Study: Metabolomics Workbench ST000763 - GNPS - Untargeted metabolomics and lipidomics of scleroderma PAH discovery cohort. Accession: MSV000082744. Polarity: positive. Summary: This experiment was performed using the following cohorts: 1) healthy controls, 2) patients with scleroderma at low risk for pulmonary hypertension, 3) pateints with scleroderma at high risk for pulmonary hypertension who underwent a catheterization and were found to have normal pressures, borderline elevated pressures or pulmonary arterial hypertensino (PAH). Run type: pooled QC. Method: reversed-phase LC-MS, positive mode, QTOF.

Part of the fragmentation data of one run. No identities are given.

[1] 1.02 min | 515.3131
[55.0571,9] [59.0632,50] [100.1116,108]
[101.1117,63] [119.0819,19] [119.0900,19]
[240.1569,9] [256.2977,38] [304.1243,31]
[416.2166,49] [497.3676,40] [498.2614,20]
[515.3147,1000]

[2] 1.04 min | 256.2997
[57.0730,59] [58.0681,27] [60.0836,101]
[71.0874,33] [85.1030,17] [256.3004,1000]

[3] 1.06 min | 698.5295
[256.3000,1000] [257.3029,122] [258.3045,27]
[638.1612,181]

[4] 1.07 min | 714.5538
[256.2993,1000] [257.3033,843] [258.3069,227]
[654.1189,22] [654.1359,23] [714.5569,307]

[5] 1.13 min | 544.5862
[86.0977,20] [104.1083,25] [124.9996,36]
[184.0733,1000] [256.3000,604] [526.3292,116]
[544.5918,84]

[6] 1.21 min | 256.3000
[57.0736,56] [58.0684,24] [60.0839,110]
[71.0879,30] [85.1031,16] [256.3004,1000]

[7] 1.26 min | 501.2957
[59.0638,207] [59.0842,8] [119.0864,6]
[135.0842,10] [433.1210,11] [440.2289,23]
[456.2388,12] [458.2313,70] [465.3787,38]
[471.2470,12] [484.2632,24] [501.2983,1000]

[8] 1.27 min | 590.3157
[104.1077,29] [133.0856,14] [146.9820,15]
[165.0951,10] [177.1109,11] [256.3007,9]
[291.2347,30] [407.2598,20] [447.2608,24]
[531.2464,421] [573.3975,113] [590.3228,1000]

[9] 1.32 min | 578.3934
[104.1089,23] [184.0739,111] [451.1677,29]
[502.3295,62] [520.3401,1000] [561.2755,29]
[578.3907,161]

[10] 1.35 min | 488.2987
[69.0361,27] [74.0986,21] [99.0464,26]
[117.0723,24] [119.0861,265] [133.0649,383]
[135.0828,102] [141.0910,32] [151.0764,15]
[157.0996,16] [191.1389,17] [231.1029,108]
[233.1169,98] [249.1124,433] [281.1314,39]
[281.1448,37] [291.1551,32] [295.1215,21]
[309.1710,117] [323.2581,17] [337.1933,43]
[337.2127,17] [387.1975,31] [391.3414,91]
[408.3633,35] [411.1627,19] [415.2078,277]
[415.2326,24] [425.2366,88] [432.1499,52]
[435.3613,32] [453.4026,33] [471.2706,419]
[471.3451,54] [471.3904,71] [488.2998,1000]

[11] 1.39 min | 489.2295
[59.0640,203] [105.0694,26] [105.0878,5]
[119.0839,11] [133.0590,9] [196.1196,9]
[249.1116,19] [250.1214,8] [271.1912,19]
[319.0489,9] [335.1750,15] [416.2155,23]
[429.1306,10] [429.2227,7] [431.1672,39]
[454.3682,14] [472.2849,14] [472.3177,14]
[489.2272,1000]

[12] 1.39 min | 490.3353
[59.0639,29] [88.1134,1000] [431.1708,24]
[490.3380,917]

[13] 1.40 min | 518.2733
[86.0973,24] [88.1131,63] [146.9818,271]
[257.2490,20] [313.2741,363] [459.2475,1000]

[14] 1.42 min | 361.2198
[68.9978,21] [105.0349,31] [111.0089,254]
[129.0183,784] [133.0646,88] [139.0033,144]
[157.0145,96] [163.0740,101] [164.0788,48]
[185.0809,1000] [189.0533,27] [189.1277,58]
[240.9857,152] [259.1525,800] [287.1443,68]
[287.1599,59] [301.0537,26] [301.1860,26]
[301.2079,26] [305.1573,26] [343.2062,28]
[344.0997,37]

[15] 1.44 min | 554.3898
[184.0740,383] [478.3267,37] [496.3407,1000]
[501.3934,20] [519.4059,41] [537.4156,31]
[554.3964,173]

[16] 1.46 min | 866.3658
[521.1378,68] [594.1705,133] [638.1584,966]
[656.1702,54] [866.3668,1000]

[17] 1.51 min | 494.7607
[183.0401,44] [184.0766,44] [229.0090,392]
[230.0099,196] [256.3013,337] [435.1616,260]
[435.1782,203] [436.1518,135] [459.3267,208]
[477.2107,1000]

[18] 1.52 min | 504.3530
[101.1092,36] [102.1291,732] [119.0859,28]
[147.1129,35] [181.0245,17] [190.1687,18]
[298.0611,17] [332.2928,64] [360.2088,18]
[361.2127,61] [363.2875,556] [363.3143,31]
[443.2415,54] [444.2865,34] [445.2783,61]
[486.2920,180] [487.2344,128] [487.3532,50]
[504.3534,1000]

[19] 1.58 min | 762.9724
[104.1091,32] [184.0760,7] [478.3271,30]
[496.3405,9] [496.3655,6] [510.3496,6]
[515.3118,82] [518.3237,7] [519.3229,13]
[534.2850,9] [555.1818,11] [616.1786,126]
[658.2822,6] [703.2773,9] [762.9751,1000]

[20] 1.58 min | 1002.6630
[104.1093,7] [184.0743,7] [459.2488,7]
[478.3275,7] [479.3180,7] [496.3376,64]
[510.3517,9] [518.3200,72] [519.3232,10]
[534.2970,39] [568.3325,8] [616.1763,20]
[754.9886,14] [991.6683,177] [992.6516,5]
[992.6847,10] [1002.6524,1000]

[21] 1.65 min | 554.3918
[104.1080,28] [184.0731,126] [478.3276,79]
[496.3392,1000] [554.3904,138]

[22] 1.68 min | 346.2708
[98.9846,602] [102.1286,31] [113.1086,55]
[115.1191,33] [124.9668,69] [152.0123,38]
[154.9841,51] [170.0625,61] [174.9889,226]
[175.0015,75] [176.9870,158] [180.0061,55]
[194.0225,101] [196.0367,58] [214.0396,60]
[226.0131,62] [251.0029,164] [252.9973,487]
[256.0198,124] [258.0512,108] [262.1359,67]
[264.1690,118] [284.0108,174] [284.2895,70]
[286.1765,70] [287.1560,53] [293.2172,53]
[302.0339,210] [304.1900,72] [311.2549,55]
[311.2945,109] [328.0826,56] [329.0068,1000]
[329.0816,75] [329.0970,112] [329.2737,169]

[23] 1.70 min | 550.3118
[59.0642,82] [119.0864,379] [133.0648,85]
[135.0807,44] [175.0583,46] [184.0739,250]
[229.0035,52] [235.1494,45] [237.1644,252]
[279.1235,78] [297.1351,52] [309.1313,115]
[379.1028,24] [399.2162,27] [413.1906,62]
[435.1718,112] [477.2227,24] [491.2368,84]
[505.2562,21] [507.2396,28] [533.2897,1000]

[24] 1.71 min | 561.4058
[59.0639,45] [104.1085,35] [105.1112,12]
[281.1722,28] [337.2344,13] [397.1548,21]
[501.1906,25] [501.2351,38] [502.2416,219]
[543.3979,14] [544.3922,10] [561.4050,1000]

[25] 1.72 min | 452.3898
[85.0299,12] [88.1133,18] [89.0648,9]
[107.0902,10] [133.0851,33] [163.1459,16]
[177.1634,7] [209.1550,15] [213.1666,7]
[239.1483,157] [256.3014,18] [279.2349,107]
[305.2416,9] [319.2610,14] [343.2564,12]
[371.3215,7] [381.3169,7] [389.3400,141]
[399.3226,63] [407.3306,12] [407.3679,8]
[417.3013,8] [417.3330,101] [417.3544,14]
[435.1602,12] [435.1782,29] [435.2671,20]
[435.3375,32] [435.3543,19] [435.3775,8]
[452.3876,1000]

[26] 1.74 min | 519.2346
[59.0628,55] [86.0981,80] [104.1076,115]
[105.1121,84] [146.9837,126] [314.2741,129]
[458.1967,28] [459.2063,28] [459.2473,229]
[460.2521,1000] [460.2820,42] [501.4075,192]
[517.6764,30]

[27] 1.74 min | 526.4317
[86.0989,13] [88.1126,55] [89.0623,30]
[104.1046,13] [133.0862,66] [177.1134,37]
[184.0724,69] [185.0770,33] [186.0771,49]
[187.0769,17] [221.1303,19] [235.1429,13]
[239.1577,60] [263.1284,14] [271.2662,17]
[279.2249,17] [327.1982,162] [341.1706,38]
[341.1853,48] [341.3097,16] [343.2956,13]
[385.2768,20] [439.2396,18] [466.3688,15]
[473.4056,15] [481.3056,37] [491.3282,15]
[491.3679,61] [491.4207,24] [506.3549,15]
[508.3495,72] [509.1703,12] [509.4010,282]
[509.4252,63] [522.3320,43] [526.4276,1000]

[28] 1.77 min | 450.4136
[88.1131,697] [127.0811,14] [244.9981,67]
[256.3002,27] [283.1671,14] [321.0280,45]
[323.1719,23] [351.3022,16] [367.1929,24]
[390.3309,66] [397.3053,17] [415.3273,60]
[432.3260,26] [432.3623,56] [433.1541,373]
[433.2119,26] [433.3397,48] [450.4134,1000]

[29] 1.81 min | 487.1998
[119.0905,7] [219.0554,118] [353.1273,64]
[427.1721,12] [429.2424,13] [470.3909,12]
[485.6944,7] [487.2010,1000]

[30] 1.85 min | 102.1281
[58.0687,33] [60.0479,526] [60.0848,246]
[74.0983,23] [102.1296,1000]

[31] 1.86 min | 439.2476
[133.0651,27] [135.0814,51] [159.1169,27]
[207.1043,39] [263.1284,55] [305.1762,29]
[319.1958,1000] [379.2178,149] [439.2484,531]

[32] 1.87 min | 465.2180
[119.0860,84] [131.0863,37] [145.1007,21]
[149.0526,22] [165.0469,36] [167.0638,38]
[197.0746,87] [207.1166,20] [213.0501,46]
[220.1255,355] [222.1430,27] [223.1466,94]
[225.0683,62] [234.1405,30] [235.1487,1000]
[237.1635,233] [259.0136,83] [281.1111,133]
[299.1199,66] [313.1397,88] [331.1468,535]
[387.1957,23] [409.1198,30] [429.3394,23]
[430.3496,22] [447.3705,43] [448.3419,33]
[465.2169,230]

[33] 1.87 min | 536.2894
[117.0094,26] [165.0304,40] [183.0410,94]
[229.0018,282] [379.1071,70] [435.1696,1000]
[491.2334,243] [501.3937,25] [519.4053,26]
[536.2932,230]

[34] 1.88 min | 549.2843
[59.0636,111] [104.1083,14] [119.0860,34]
[120.0897,11] [133.0632,10] [184.0738,27]
[185.0748,7] [263.1265,10] [264.1355,6]
[398.2104,8] [435.1674,21] [437.1886,18]
[489.2406,13] [490.2425,55] [491.2358,9]
[504.2552,7] [531.3672,14] [532.2759,153]
[547.5455,6] [549.2889,1000]

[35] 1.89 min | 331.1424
[91.0543,21] [98.9854,36] [149.0227,40]
[150.0296,36] [205.1024,68] [220.1246,682]
[223.1492,43] [235.1481,1000] [237.1672,50]
[253.0032,25] [281.1124,47] [313.1372,69]
[314.1458,53]

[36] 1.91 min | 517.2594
[91.0523,17] [104.1097,73] [105.0691,27]
[105.1125,46] [119.0875,265] [133.0652,22]
[249.1001,67] [328.2947,152] [333.2906,17]
[383.1858,93] [413.2696,38] [414.2553,53]
[414.2744,19] [443.2383,50] [457.2794,30]
[457.2943,40] [458.2548,30] [458.2965,594]
[460.1526,20] [461.1614,41] [500.3117,32]
[517.2592,1000]

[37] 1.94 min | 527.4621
[89.0613,197] [90.0642,37] [133.0863,337]
[134.0910,100] [177.1125,152] [178.1153,67]
[221.1370,39] [222.1419,24] [239.1504,29]
[240.1530,29] [283.1754,32] [284.1781,35]
[327.2013,933] [328.2058,1000] [454.1277,25]
[510.1910,88] [510.4097,371] [525.7526,24]

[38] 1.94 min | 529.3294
[86.0993,7] [89.0610,9] [104.1087,61]
[133.0882,18] [134.0889,6] [162.9485,15]
[178.1149,7] [179.1145,6] [184.0759,6]
[240.1004,9] [260.9255,6] [316.9475,5]
[327.2909,30] [328.2015,17] [329.2104,55]
[330.2081,36] [357.1862,7] [366.1905,6]
[409.1740,11] [433.2001,7] [433.2189,9]
[433.2733,15] [445.1932,14] [446.2214,7]
[470.2661,8] [470.2795,11] [473.1289,180]
[489.2301,19] [490.7919,14] [492.2740,24]
[492.3460,97] [493.3315,7] [499.7909,52]
[512.3948,7] [512.4194,19] [529.3290,1000]

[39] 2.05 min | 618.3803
[88.1142,577] [531.2747,38] [616.4094,20]
[618.3767,1000]

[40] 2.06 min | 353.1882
[55.0588,27] [57.0740,9] [67.0571,7]
[81.0725,11] [83.0509,135] [95.0837,10]
[96.0918,13] [107.0842,9] [123.1130,8]
[127.0918,12] [132.0918,12] [142.1377,8]
[147.0815,17] [147.1168,35] [159.0196,50]
[167.0814,7] [185.0952,10] [197.1296,7]
[210.1205,8] [211.0544,13] [215.0914,10]
[236.2038,12] [252.2018,11] [270.1073,17]
[281.2480,12] [290.2948,9] [293.1913,12]
[297.1779,12] [300.2661,15] [307.1952,12]
[308.3082,9] [318.2870,13] [335.1798,13]
[336.2797,21] [336.2991,128] [353.1894,1000]
